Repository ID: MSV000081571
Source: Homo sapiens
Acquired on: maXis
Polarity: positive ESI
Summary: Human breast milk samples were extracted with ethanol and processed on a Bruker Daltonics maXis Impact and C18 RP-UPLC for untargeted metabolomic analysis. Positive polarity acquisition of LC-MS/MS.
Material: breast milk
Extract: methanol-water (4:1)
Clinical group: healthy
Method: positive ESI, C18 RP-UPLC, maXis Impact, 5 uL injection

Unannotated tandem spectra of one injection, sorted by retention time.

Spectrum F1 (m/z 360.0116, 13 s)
97.029 : 15 / 145.048 : 14 /
161.029 : 14 / 170.996 : 24 /
173.028 : 18 / 177.008 : 9 /
182.032 : 55 / 182.999 : 14 /
189.008 : 16 / 191.038 : 100 /
200.043 : 45 / 201.006 : 32 /
213.004 : 11 / 219.018 : 37 /
237.027 : 18 / 261.028 : 66 /
263.059 : 38 / 272.064 : 41 /
279.038 : 97 / 281.073 : 17 /
321.047 : 23 / 344.086 : 9

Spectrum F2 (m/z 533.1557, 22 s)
182.033 : 15 / 191.039 : 39 /
200.043 : 20 / 254.055 : 4 /
261.031 : 13 / 263.059 : 24 /
272.065 : 41 / 279.040 : 8 /
281.070 : 24 / 321.050 : 18 /
332.088 : 4 / 344.085 : 10 /
353.091 : 39 / 354.097 : 4 /
362.096 : 100 / 363.059 : 5 /
363.100 : 9

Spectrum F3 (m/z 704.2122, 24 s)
145.049 : 5 / 163.060 : 12 /
325.113 : 4 / 353.092 : 4 /
362.096 : 29 / 365.105 : 100 /
366.109 : 7

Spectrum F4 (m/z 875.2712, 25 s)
362.096 : 100 / 363.099 : 7 /
533.153 : 13

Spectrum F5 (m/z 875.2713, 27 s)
353.091 : 4 / 362.096 : 100 /
363.101 : 8 / 533.154 : 10

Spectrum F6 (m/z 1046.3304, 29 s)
325.112 : 7 / 343.121 : 7 /
362.096 : 100 / 363.099 : 8 /
365.104 : 26 / 533.155 : 42 /
533.657 : 18 / 534.157 : 8

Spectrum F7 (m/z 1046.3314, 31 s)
163.058 : 7 / 325.114 : 10 /
343.119 : 5 / 362.097 : 100 /
363.099 : 9 / 365.106 : 16 /
533.153 : 56 / 533.655 : 19 /
534.153 : 6

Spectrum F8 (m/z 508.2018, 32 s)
120.081 : 100 / 127.038 : 4 /
131.048 : 7 / 149.059 : 8 /
163.060 : 6 / 166.085 : 66 /
167.087 : 6 / 365.104 : 23

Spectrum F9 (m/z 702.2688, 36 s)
145.050 : 12 / 163.059 : 33 /
263.061 : 6 / 272.065 : 16 /
281.072 : 8 / 325.113 : 16 /
343.128 : 4 / 353.092 : 14 /
362.096 : 100 / 363.091 : 6 /
365.106 : 14

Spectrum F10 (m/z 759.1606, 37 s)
261.028 : 43 / 279.036 : 44 /
280.043 : 9 / 297.053 : 8 /
321.053 : 66 / 333.047 : 10 /
365.102 : 18 / 393.072 : 12 /
417.048 : 25 / 418.053 : 9 /
419.049 : 15 / 432.402 : 6 /
435.057 : 54 / 436.066 : 6 /
437.055 : 15 / 441.092 : 13 /
483.105 : 100 / 484.105 : 21 /
543.150 : 7 / 603.141 : 45 /
604.130 : 9 / 759.159 : 6

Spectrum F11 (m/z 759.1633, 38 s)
98.976 : 8 / 261.027 : 54 /
279.038 : 56 / 321.052 : 66 /
323.059 : 9 / 365.106 : 12 /
381.077 : 14 / 393.041 : 8 /
417.043 : 28 / 423.085 : 16 /
435.055 : 44 / 436.058 : 11 /
437.044 : 8 / 444.067 : 13 /
483.104 : 100 / 484.103 : 20 /
487.028 : 7 / 543.157 : 9 /
568.988 : 8 / 603.144 : 71 /
604.162 : 14 / 723.180 : 11

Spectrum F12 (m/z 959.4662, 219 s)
143.113 : 7 / 183.155 : 13 /
187.144 : 6 / 188.141 : 4 /
189.126 : 11 / 199.067 : 5 /
211.145 : 38 / 286.175 : 100 /
287.173 : 19 / 337.102 : 5 /
402.059 : 5 / 402.244 : 6 /
538.230 : 4 / 717.302 : 5 /
725.846 : 5 / 726.079 : 6 /
763.596 : 8 / 783.120 : 5 /
830.677 : 6 / 858.415 : 5 /
858.653 : 8 / 858.929 : 7

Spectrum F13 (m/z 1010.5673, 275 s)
136.077 : 29 / 143.118 : 46 /
169.132 : 72 / 183.151 : 34 /
197.127 : 59 / 205.116 : 29 /
252.107 : 27 / 280.169 : 31 /
298.175 : 28 / 325.184 : 100 /
396.227 : 65 / 426.229 : 39 /
448.222 : 25 / 470.278 : 37 /
509.309 : 43 / 572.330 : 44 /
572.825 : 23 / 589.303 : 27 /
622.387 : 36 / 623.395 : 26 /
729.407 : 29 / 862.480 : 32

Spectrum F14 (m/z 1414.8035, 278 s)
183.149 : 62 / 184.153 : 15 /
185.166 : 31 / 211.145 : 43 /
213.158 : 72 / 214.162 : 15 /
226.117 : 16 / 310.214 : 100 /
311.217 : 20 / 354.176 : 38 /
395.298 : 13 / 423.300 : 37 /
424.299 : 23 / 453.242 : 21 /
552.308 : 28 / 553.317 : 14 /
666.354 : 16 / 862.466 : 15 /
893.536 : 13 / 894.032 : 15 /
1361.511 : 35 / 1414.803 : 32

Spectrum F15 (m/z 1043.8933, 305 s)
115.085 : 30 / 138.054 : 17 /
169.135 : 17 / 183.149 : 47 /
197.130 : 16 / 198.129 : 21 /
204.086 : 19 / 211.142 : 34 /
226.120 : 100 / 226.151 : 17 /
227.117 : 19 / 245.128 : 18 /
282.185 : 16 / 318.141 : 18 /
323.177 : 17 / 324.228 : 18 /
327.168 : 33 / 339.211 : 18 /
354.180 : 26 / 388.167 : 24 /
436.251 : 26 / 484.268 : 19

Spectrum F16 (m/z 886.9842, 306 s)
110.070 : 18 / 169.133 : 16 /
183.148 : 59 / 198.125 : 24 /
211.145 : 38 / 226.118 : 100 /
226.155 : 21 / 227.103 : 20 /
245.129 : 27 / 323.171 : 18 /
327.175 : 16 / 340.164 : 16 /
354.177 : 19 / 379.196 : 14 /
387.200 : 13 / 397.217 : 15 /
437.218 : 14 / 507.220 : 13 /
533.314 : 13 / 629.323 : 14 /
640.368 : 14 / 862.479 : 15

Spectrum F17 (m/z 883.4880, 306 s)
101.074 : 15 / 181.099 : 15 /
183.148 : 29 / 198.124 : 26 /
211.145 : 45 / 217.134 : 25 /
226.118 : 100 / 227.122 : 16 /
243.110 : 15 / 245.126 : 23 /
246.134 : 13 / 260.105 : 16 /
261.123 : 17 / 323.169 : 28 /
327.164 : 33 / 436.260 : 23 /
437.258 : 19 / 453.240 : 16 /
470.241 : 18 / 579.331 : 14 /
599.315 : 16 / 640.371 : 16

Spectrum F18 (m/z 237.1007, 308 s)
98.982 : 5 / 119.089 : 4 /
123.044 : 5 / 131.003 : 4 /
145.899 : 4 / 148.079 : 4 /
158.947 : 4 / 176.926 : 5 /
178.125 : 4 / 183.068 : 22 /
183.123 : 5 / 184.076 : 5 /
201.078 : 10 / 219.045 : 5 /
219.095 : 21 / 228.050 : 3 /
231.054 : 5 / 237.098 : 100

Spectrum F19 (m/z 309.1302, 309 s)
97.990 : 4 / 119.085 : 4 /
136.007 : 4 / 167.024 : 9 /
168.203 : 6 / 172.946 : 4 /
175.024 : 4 / 180.938 : 7 /
183.061 : 6 / 201.074 : 5 /
230.071 : 5 / 233.070 : 4 /
237.100 : 17 / 237.871 : 6 /
249.133 : 4 / 258.858 : 5 /
278.121 : 5 / 309.128 : 100

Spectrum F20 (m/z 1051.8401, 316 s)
155.118 : 23 / 183.150 : 41 /
197.128 : 27 / 198.122 : 19 /
203.121 : 36 / 205.119 : 13 /
211.142 : 31 / 226.118 : 100 /
226.153 : 13 / 227.121 : 13 /
231.114 : 13 / 309.156 : 14 /
323.166 : 24 / 327.168 : 13 /
354.176 : 23 / 388.161 : 13 /
396.221 : 18 / 408.256 : 17 /
436.253 : 25 / 511.291 : 14 /
598.302 : 13 / 624.372 : 24

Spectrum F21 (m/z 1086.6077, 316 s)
183.147 : 40 / 198.126 : 32 /
211.142 : 46 / 226.118 : 100 /
257.125 : 17 / 268.130 : 36 /
286.140 : 36 / 323.170 : 23 /
353.220 : 22 / 371.233 : 21 /
381.210 : 30 / 399.222 : 35 /
436.251 : 43 / 448.228 : 23 /
453.240 : 18 / 507.222 : 24 /
511.287 : 17 / 624.364 : 24 /
697.365 : 19 / 862.471 : 21 /
1059.624 : 19 / 1060.596 : 21

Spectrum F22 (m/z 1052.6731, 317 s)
155.115 : 14 / 183.151 : 29 /
197.128 : 16 / 198.126 : 15 /
203.119 : 18 / 211.144 : 53 /
226.118 : 100 / 227.123 : 15 /
294.179 : 16 / 309.159 : 18 /
323.169 : 16 / 327.167 : 21 /
339.204 : 17 / 354.176 : 15 /
426.234 : 14 / 511.285 : 20 /
598.297 : 23 / 624.375 : 25 /
663.393 : 16 / 697.372 : 17 /
862.468 : 13 / 905.478 : 14

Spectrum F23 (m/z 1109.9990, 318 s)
84.046 : 12 / 169.130 : 12 /
183.149 : 21 / 197.127 : 21 /
198.129 : 12 / 211.142 : 24 /
212.147 : 13 / 226.119 : 100 /
226.148 : 13 / 268.169 : 17 /
282.179 : 15 / 323.169 : 14 /
339.199 : 11 / 354.177 : 15 /
363.174 : 16 / 388.161 : 12 /
437.262 : 11 / 566.331 : 12 /
572.330 : 12 / 578.306 : 11 /
911.502 : 18 / 1060.627 : 12

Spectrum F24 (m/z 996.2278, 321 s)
101.073 : 15 / 120.079 : 12 /
141.102 : 12 / 169.131 : 21 /
183.148 : 34 / 197.130 : 15 /
198.123 : 18 / 199.108 : 16 /
211.142 : 25 / 217.132 : 14 /
226.118 : 100 / 227.112 : 14 /
243.148 : 14 / 268.140 : 15 /
282.183 : 14 / 309.160 : 15 /
340.163 : 18 / 354.174 : 12 /
436.258 : 32 / 519.259 : 12 /
566.320 : 14 / 946.549 : 16

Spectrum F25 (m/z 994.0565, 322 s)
110.072 : 17 / 136.074 : 15 /
169.096 : 15 / 183.151 : 26 /
198.124 : 23 / 211.147 : 35 /
226.118 : 100 / 257.123 : 17 /
268.165 : 15 / 310.163 : 16 /
325.180 : 17 / 340.163 : 25 /
354.176 : 20 / 436.265 : 35 /
448.234 : 15 / 453.244 : 17 /
465.212 : 15 / 507.226 : 26 /
566.315 : 18 / 624.377 : 25 /
683.369 : 16 / 873.544 : 16

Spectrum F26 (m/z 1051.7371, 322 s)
169.133 : 17 / 183.148 : 64 /
197.127 : 17 / 198.127 : 16 /
207.110 : 34 / 211.142 : 52 /
226.118 : 100 / 243.137 : 14 /
245.128 : 22 / 268.168 : 21 /
282.184 : 15 / 323.170 : 17 /
327.173 : 15 / 339.206 : 22 /
354.177 : 22 / 408.261 : 14 /
410.245 : 15 / 436.255 : 24 /
452.317 : 14 / 453.246 : 24 /
624.369 : 15 / 712.415 : 14

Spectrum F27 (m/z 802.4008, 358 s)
106.066 : 8 / 122.060 : 10 /
153.071 : 8 / 220.034 : 18 /
228.855 : 7 / 294.068 : 6 /
337.273 : 100 / 338.278 : 13 /
338.315 : 8 / 478.295 : 7 /
538.296 : 16 / 539.294 : 12 /
556.303 : 92 / 557.321 : 19 /
558.314 : 8 / 586.316 : 16 /
604.314 : 14 / 670.387 : 9 /
701.789 : 8 / 711.741 : 9 /
766.370 : 7 / 784.387 : 8

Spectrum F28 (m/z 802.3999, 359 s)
81.071 : 7 / 91.054 : 6 /
122.059 : 11 / 140.072 : 26 /
152.069 : 7 / 170.084 : 11 /
178.886 : 6 / 184.075 : 7 /
220.034 : 36 / 295.084 : 8 /
337.271 : 100 / 338.277 : 23 /
532.803 : 6 / 538.288 : 21 /
539.288 : 16 / 556.302 : 80 /
557.298 : 26 / 568.304 : 6 /
586.320 : 14 / 587.317 : 9 /
604.333 : 7 / 802.393 : 10

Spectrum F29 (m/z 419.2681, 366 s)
211.101 : 10 / 229.110 : 19 /
247.121 : 61 / 248.124 : 9 /
265.131 : 100 / 266.137 : 12 /
283.142 : 13

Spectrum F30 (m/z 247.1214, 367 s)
105.043 : 5 / 125.072 : 6 /
128.985 : 8 / 134.973 : 5 /
141.020 : 4 / 159.028 : 6 /
169.058 : 4 / 173.050 : 13 /
183.032 : 6 / 183.069 : 5 /
195.134 : 7 / 204.066 : 5 /
211.099 : 23 / 219.079 : 4 /
229.110 : 45 / 230.118 : 5 /
231.140 : 4 / 247.121 : 100

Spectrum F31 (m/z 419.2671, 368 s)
211.100 : 9 / 229.110 : 20 /
247.123 : 48 / 248.126 : 6 /
265.132 : 100 / 266.135 : 9 /
283.142 : 11

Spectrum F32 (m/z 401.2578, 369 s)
211.101 : 13 / 212.105 : 4 /
229.108 : 19 / 247.121 : 62 /
248.122 : 7 / 249.155 : 6 /
265.131 : 100 / 266.138 : 17 /
283.146 : 11

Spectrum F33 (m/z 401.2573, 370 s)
211.099 : 18 / 229.114 : 12 /
247.120 : 49 / 248.126 : 7 /
249.153 : 9 / 265.132 : 100 /
266.134 : 7

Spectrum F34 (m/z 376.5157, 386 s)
146.973 : 8 / 164.984 : 16 /
183.003 : 5 / 186.067 : 6 /
191.016 : 6 / 194.003 : 5 /
203.017 : 5 / 207.027 : 6 /
207.110 : 6 / 223.118 : 5 /
239.133 : 16 / 245.083 : 7 /
257.057 : 5 / 257.141 : 17 /
275.154 : 100 / 276.161 : 9 /
293.161 : 16 / 293.221 : 5 /
294.165 : 5 / 311.168 : 5 /
323.090 : 5

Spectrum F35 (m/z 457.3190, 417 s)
239.132 : 13 / 257.142 : 21 /
275.152 : 100 / 276.156 : 11 /
277.186 : 5 / 293.163 : 44 /
294.167 : 7 / 311.173 : 5

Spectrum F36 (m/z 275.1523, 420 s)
96.997 : 2 / 147.043 : 1 /
149.024 : 1 / 155.000 : 1 /
165.006 : 2 / 169.062 : 3 /
173.048 : 3 / 183.058 : 1 /
205.072 : 2 / 209.070 : 1 /
231.127 : 1 / 233.090 : 3 /
239.133 : 20 / 239.167 : 2 /
240.136 : 5 / 241.141 : 2 /
243.152 : 2 / 255.205 : 1 /
257.142 : 19 / 258.148 : 3 /
261.147 : 1 / 275.153 : 100

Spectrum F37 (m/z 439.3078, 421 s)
239.132 : 16 / 257.144 : 20 /
275.151 : 100 / 276.155 : 10 /
293.163 : 32 / 294.164 : 7

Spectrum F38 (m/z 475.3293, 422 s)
239.132 : 16 / 257.141 : 18 /
275.152 : 100 / 276.157 : 11 /
293.163 : 55 / 294.163 : 7

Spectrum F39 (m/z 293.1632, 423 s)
239.130 : 20 / 257.140 : 23 /
275.152 : 100 / 276.154 : 30 /
293.164 : 49

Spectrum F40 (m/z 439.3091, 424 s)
239.136 : 10 / 257.143 : 31 /
258.149 : 7 / 275.153 : 100 /
276.158 : 11 / 293.162 : 51 /
294.170 : 4

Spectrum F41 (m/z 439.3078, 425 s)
91.058 : 4 / 201.180 : 6 /
239.132 : 12 / 257.142 : 37 /
275.152 : 100 / 276.154 : 6 /
293.162 : 66

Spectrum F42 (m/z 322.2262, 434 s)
96.087 : 7 / 119.002 : 10 /
119.019 : 6 / 131.001 : 29 /
149.011 : 44 / 154.005 : 7 /
166.988 : 6 / 167.021 : 47 /
171.016 : 7 / 189.007 : 7 /
211.205 : 15 / 223.048 : 17 /
267.164 : 34 / 268.169 : 7 /
283.155 : 17 / 285.176 : 41 /
285.240 : 22 / 286.179 : 10 /
287.155 : 10 / 301.166 : 8 /
303.183 : 100 / 304.189 : 14

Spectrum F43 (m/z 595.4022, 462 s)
317.178 : 84 / 318.181 : 20 /
335.189 : 100 / 336.192 : 18

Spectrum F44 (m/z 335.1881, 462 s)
98.975 : 9 / 140.988 : 14 /
147.975 : 8 / 153.993 : 13 /
154.999 : 12 / 157.012 : 6 /
163.002 : 10 / 165.002 : 8 /
174.989 : 16 / 176.982 : 6 /
178.982 : 6 / 185.006 : 7 /
187.005 : 7 / 189.004 : 11 /
213.010 : 7 / 213.038 : 6 /
223.025 : 7 / 317.178 : 55 /
318.180 : 16 / 331.133 : 6 /
333.150 : 15 / 335.187 : 100

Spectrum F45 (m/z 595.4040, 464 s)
317.180 : 80 / 318.182 : 18 /
335.189 : 100 / 336.192 : 17 /
337.189 : 4

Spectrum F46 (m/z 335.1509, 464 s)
110.974 : 12 / 115.956 : 12 /
124.988 : 14 / 131.001 : 27 /
140.983 : 16 / 148.988 : 15 /
151.003 : 13 / 153.993 : 10 /
167.015 : 27 / 170.994 : 14 /
174.989 : 28 / 185.007 : 12 /
186.987 : 11 / 189.011 : 23 /
191.037 : 11 / 209.013 : 11 /
213.009 : 10 / 317.179 : 100 /
318.181 : 31 / 319.200 : 12 /
331.131 : 14 / 333.158 : 17

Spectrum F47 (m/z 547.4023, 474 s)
293.178 : 24 / 311.189 : 96 /
312.193 : 12 / 329.200 : 100 /
330.200 : 18 / 331.201 : 6

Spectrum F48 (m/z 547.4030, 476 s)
112.027 : 7 / 162.951 : 6 /
216.914 : 7 / 239.028 : 7 /
263.061 : 7 / 293.178 : 23 /
295.199 : 7 / 297.034 : 7 /
303.199 : 7 / 311.190 : 100 /
312.195 : 22 / 326.166 : 7 /
327.096 : 7 / 329.200 : 73 /
330.200 : 6 / 331.194 : 5 /
335.171 : 6 / 381.181 : 6 /
411.370 : 7 / 459.048 : 6 /
507.141 : 5 / 536.260 : 6

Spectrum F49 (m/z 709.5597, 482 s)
343.190 : 5 / 344.204 : 5 /
353.265 : 100 / 354.268 : 23 /
355.273 : 4 / 379.282 : 77 /
380.282 : 23 / 381.296 : 5

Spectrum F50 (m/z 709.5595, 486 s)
353.266 : 56 / 354.269 : 9 /
379.282 : 100 / 380.284 : 25

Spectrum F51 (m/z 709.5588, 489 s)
337.172 : 9 / 337.203 : 5 /
339.158 : 5 / 353.265 : 43 /
354.271 : 7 / 379.283 : 100 /
380.285 : 20

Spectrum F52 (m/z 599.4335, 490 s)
319.194 : 29 / 320.201 : 10 /
337.205 : 100 / 338.206 : 19 /
339.210 : 7 / 355.215 : 23 /
356.227 : 7

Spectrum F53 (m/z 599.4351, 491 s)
319.194 : 26 / 320.197 : 7 /
337.204 : 100 / 338.210 : 15 /
355.217 : 19

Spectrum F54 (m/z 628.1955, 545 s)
223.061 : 34 / 224.063 : 15 /
225.042 : 73 / 226.050 : 8 /
227.039 : 8 / 266.998 : 15 /
281.050 : 31 / 283.041 : 12 /
285.010 : 60 / 299.061 : 50 /
300.063 : 19 / 301.052 : 9 /
303.025 : 20 / 341.017 : 13 /
355.068 : 100 / 356.071 : 46 /
357.065 : 10 / 359.030 : 19 /
360.036 : 15 / 371.103 : 21 /
372.096 : 13 / 373.083 : 12

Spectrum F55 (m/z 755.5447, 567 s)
86.098 : 6 / 97.099 : 6 /
117.095 : 9 / 125.007 : 6 /
149.132 : 6 / 151.153 : 6 /
175.125 : 10 / 179.145 : 6 /
184.074 : 100 / 215.170 : 9 /
331.212 : 7 / 361.280 : 7 /
367.320 : 6 / 368.323 : 11 /
389.251 : 9 / 390.369 : 6 /
429.767 : 7 / 447.290 : 14 /
563.374 : 8 / 624.430 : 6 /
679.464 : 9 / 737.490 : 11

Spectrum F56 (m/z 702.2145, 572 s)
167.054 : 9 / 184.074 : 38 /
223.064 : 45 / 225.044 : 32 /
239.094 : 13 / 267.004 : 10 /
281.051 : 16 / 285.010 : 30 /
299.061 : 57 / 300.062 : 16 /
303.021 : 11 / 341.020 : 19 /
342.021 : 13 / 355.072 : 100 /
356.072 : 35 / 357.067 : 13 /
359.028 : 39 / 360.030 : 19 /
361.028 : 11 / 371.103 : 26 /
373.082 : 13 / 429.088 : 26

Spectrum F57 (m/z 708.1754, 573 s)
167.056 : 29 / 173.082 : 18 /
184.075 : 42 / 221.022 : 12 /
223.062 : 20 / 225.066 : 14 /
228.059 : 12 / 268.996 : 19 /
285.011 : 14 / 299.061 : 13 /
300.062 : 13 / 301.064 : 22 /
304.024 : 15 / 355.079 : 18 /
357.072 : 33 / 359.024 : 12 /
360.031 : 37 / 361.026 : 22 /
365.108 : 22 / 373.081 : 14 /
534.570 : 12 / 708.176 : 100

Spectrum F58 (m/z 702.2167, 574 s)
167.055 : 23 / 184.073 : 53 /
223.063 : 54 / 225.042 : 23 /
267.000 : 8 / 281.051 : 12 /
285.010 : 29 / 299.063 : 58 /
300.061 : 13 / 301.060 : 15 /
303.018 : 16 / 341.024 : 23 /
355.068 : 100 / 356.071 : 27 /
357.074 : 16 / 359.031 : 64 /
360.029 : 20 / 361.022 : 7 /
371.097 : 29 / 373.086 : 12 /
429.089 : 21 / 430.092 : 13

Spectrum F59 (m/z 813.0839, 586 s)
98.072 : 6 / 99.082 : 10 /
117.090 : 11 / 157.120 : 7 /
158.112 : 6 / 175.131 : 21 /
184.073 : 100 / 185.075 : 7 /
233.172 : 7 / 291.225 : 8 /
313.205 : 13 / 329.211 : 6 /
389.250 : 12 / 447.293 : 12 /
563.377 : 20 / 564.385 : 9 /
621.417 : 18 / 679.450 : 6 /
680.465 : 7 / 737.516 : 14 /
796.545 : 6 / 811.534 : 6

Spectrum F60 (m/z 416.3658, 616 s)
123.080 : 9 / 150.068 : 24 /
151.075 : 100 / 152.082 : 11 /
177.089 : 4 / 191.105 : 17 /
205.122 : 5 / 206.129 : 5 /
416.363 : 28

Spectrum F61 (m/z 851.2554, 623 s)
167.052 : 10 / 223.063 : 22 /
225.047 : 16 / 281.052 : 16 /
285.007 : 25 / 299.064 : 34 /
301.057 : 10 / 303.018 : 11 /
341.018 : 17 / 355.069 : 100 /
356.068 : 25 / 357.074 : 15 /
358.066 : 9 / 359.029 : 33 /
360.030 : 10 / 361.022 : 14 /
371.101 : 31 / 373.095 : 13 /
374.073 : 11 / 429.088 : 19 /
430.088 : 17 / 445.117 : 9
